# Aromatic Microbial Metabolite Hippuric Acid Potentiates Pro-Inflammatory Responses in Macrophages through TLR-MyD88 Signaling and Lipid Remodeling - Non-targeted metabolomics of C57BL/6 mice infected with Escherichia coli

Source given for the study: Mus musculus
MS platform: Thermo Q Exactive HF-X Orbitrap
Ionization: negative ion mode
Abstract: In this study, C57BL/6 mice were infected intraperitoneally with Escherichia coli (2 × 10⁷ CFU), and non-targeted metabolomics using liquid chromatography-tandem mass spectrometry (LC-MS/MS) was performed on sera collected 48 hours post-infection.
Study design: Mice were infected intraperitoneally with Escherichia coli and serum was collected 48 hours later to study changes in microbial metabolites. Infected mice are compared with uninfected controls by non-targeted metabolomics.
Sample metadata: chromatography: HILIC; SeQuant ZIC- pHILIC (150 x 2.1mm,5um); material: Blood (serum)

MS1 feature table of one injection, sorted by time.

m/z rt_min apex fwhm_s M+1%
115.0764 9.59 5.3e6 5 -
93.0346 9.59 5.2e6 7 -
311.0062 9.59 9.4e5 15 -
194.9086 9.59 1.7e5 17 -
199.0152 9.59 1.3e5 14 -
388.9836 9.61 5.5e5 15 15
119.0171 9.61 2.8e5 12 -
105.9359 9.61 1.5e5 101 -
466.9607 9.61 9.7e4 14 -
101.0608 9.63 5.0e6 9 -
139.0449 9.63 2.2e5 14 -
119.0301 9.63 1.4e5 12 -
134.9233 9.63 1.2e5 70 -
297.0707 9.63 1.1e5 9 -
92.0476 9.65 1.8e6 14 -
136.0374 9.65 8.7e5 12 -
117.0193 9.65 8.4e5 10 -
288.9485 9.65 1.3e5 9 -
212.9666 9.65 1.1e5 14 -
332.9881 9.65 9.1e4 8 -
159.0226 9.66 5.7e5 12 -
210.9711 9.66 2.6e5 12 -
136.0437 9.66 1.8e5 14 -
328.9251 9.66 9.1e4 23 -
100.9856 9.68 4.0e5 138 -
132.0302 9.68 1.4e5 16 -
312.0057 9.68 1.1e5 14 -
115.0765 9.70 5.4e6 11 -
274.9162 9.70 1.0e5 33 -
76.9701 9.72 1.0e6 12 -
208.9347 9.74 2.7e5 29 -
411.0900 9.74 2.6e5 29 -
174.9620 9.74 9.9e4 16 -
162.9601 9.76 1.5e5 18 -
311.9018 9.76 1.5e5 28 -
89.0244 9.78 1.2e6 16 -
196.9387 9.78 4.0e5 28 -
235.9537 9.78 1.5e5 33 -
174.9619 9.78 1.3e5 37 -
256.9056 9.78 1.2e5 28 -
